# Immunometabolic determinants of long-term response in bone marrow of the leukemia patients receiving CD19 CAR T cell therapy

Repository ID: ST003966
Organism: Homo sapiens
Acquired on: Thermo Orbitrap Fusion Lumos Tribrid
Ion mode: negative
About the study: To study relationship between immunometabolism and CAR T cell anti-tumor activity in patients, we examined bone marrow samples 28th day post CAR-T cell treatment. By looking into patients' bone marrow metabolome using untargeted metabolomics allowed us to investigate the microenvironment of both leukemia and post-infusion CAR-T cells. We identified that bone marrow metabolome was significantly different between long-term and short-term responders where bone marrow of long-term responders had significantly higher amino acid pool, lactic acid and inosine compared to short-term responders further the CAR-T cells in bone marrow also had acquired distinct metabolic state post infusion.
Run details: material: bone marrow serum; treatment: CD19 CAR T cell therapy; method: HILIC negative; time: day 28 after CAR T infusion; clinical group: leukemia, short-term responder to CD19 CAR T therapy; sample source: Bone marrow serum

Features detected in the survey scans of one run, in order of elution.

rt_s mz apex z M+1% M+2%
351 238.9129 8.2e4 - - -
352 176.0387 1.2e6 - - -
352 199.8050 1.1e6 - - -
352 263.9498 7.9e5 1 8 31
352 493.2449 5.7e5 1 28 -
352 194.9059 4.4e5 - - -
352 213.0171 3.0e5 - - -
352 170.8332 2.9e5 - - -
352 227.0441 2.8e5 - - -
352 215.0327 2.5e5 - - -
352 79.9573 2.2e5 - - -
352 201.8020 2.1e5 - - -
352 163.0401 1.9e5 - - -
352 172.8305 1.9e5 - - -
352 168.8362 1.9e5 - - -
352 173.0042 1.8e5 - - -
352 261.0074 1.7e5 - - -
352 226.9964 1.5e5 - - -
352 317.2124 1.3e5 - - -
352 199.0379 1.3e5 - - -
352 185.0222 1.3e5 - - -
352 182.9500 1.3e5 - - -
352 329.1525 1.1e5 - - -
352 156.0666 1.0e5 - - -
352 152.8837 1.0e5 - - -
352 200.0331 1.0e5 - - -
352 166.8355 9.5e4 - - -
352 193.8154 9.5e4 - - -
352 150.8866 9.3e4 - - -
352 192.0303 9.0e4 - - -
352 270.0442 8.7e4 - - -
352 215.0141 8.6e4 - - -
352 371.1047 8.5e4 - - -
352 217.0287 8.2e4 - - -
352 154.8688 7.9e4 - - -
353 94.9251 1.0e6 - - -
353 132.9002 9.1e5 - - -
353 153.8686 7.1e5 - - -
353 259.1299 5.5e5 - - -
353 279.0986 5.0e5 - - -
353 465.2498 4.7e5 - - -
353 556.1302 4.7e5 - - -
353 155.8657 4.0e5 - - -
353 128.9992 3.5e5 - - -
353 144.8697 3.2e5 - - -
353 146.8667 3.1e5 - - -
353 191.0198 2.9e5 - - -
353 239.9055 2.6e5 - - -
353 160.9356 2.5e5 - - -
353 507.2236 2.4e5 - - -
353 488.1931 2.3e5 - - -
353 162.8425 2.3e5 - - -
353 130.9962 2.0e5 - - -
353 164.8393 1.9e5 - - -
353 225.0261 1.8e5 - - -
353 223.0288 1.7e5 - - -
353 96.9221 1.7e5 - - -
353 241.9025 1.7e5 - - -
353 169.8340 1.5e5 - - -
353 138.8900 1.4e5 - - -
353 167.8367 1.4e5 - - -
353 529.2218 1.4e5 - - -
353 108.9019 1.1e5 - - -
353 195.0449 1.1e5 - - -
353 148.8637 1.0e5 - - -
353 197.0317 9.8e4 - - -
353 171.8314 9.4e4 - - -
353 110.8990 7.8e4 - - -
353 280.9759 7.8e4 - - -
353 255.8222 1.0e6 - - -
353 257.8192 9.6e5 - - -
353 505.2085 3.6e5 - - -
353 259.8161 3.0e5 - - -
353 261.8924 2.3e5 - - -
353 263.8894 1.4e5 - - -
353 116.0099 1.1e5 - - -
353 125.8999 8.6e4 - - -
353 288.6196 8.0e4 - - -
353 411.2027 8.0e4 - - -
354 219.8454 1.5e5 - - -
354 255.1351 1.0e5 - - -
354 267.0734 9.0e4 - - -
354 221.8424 7.7e4 - - -
354 364.1029 2.0e5 - - -
354 540.1354 1.9e5 - - -
354 158.0823 1.7e5 - - -
355 166.1324 4.4e5 1 7 -
355 70.9460 4.2e5 - - -
356 139.9845 1.1e5 - - -
357 124.0404 9.7e4 - - -
360 265.1115 1.1e6 1 11 -
360 129.0193 3.7e5 1 6 -
360 470.0878 5.0e5 1 20 -
360 140.9758 4.1e5 - - -
360 142.9729 4.0e5 - - -
360 87.9726 3.7e5 - - -
360 195.9761 2.3e5 - - -
360 147.0663 1.8e5 - - -
360 193.9791 1.7e5 - - -
360 144.9699 1.3e5 - - -
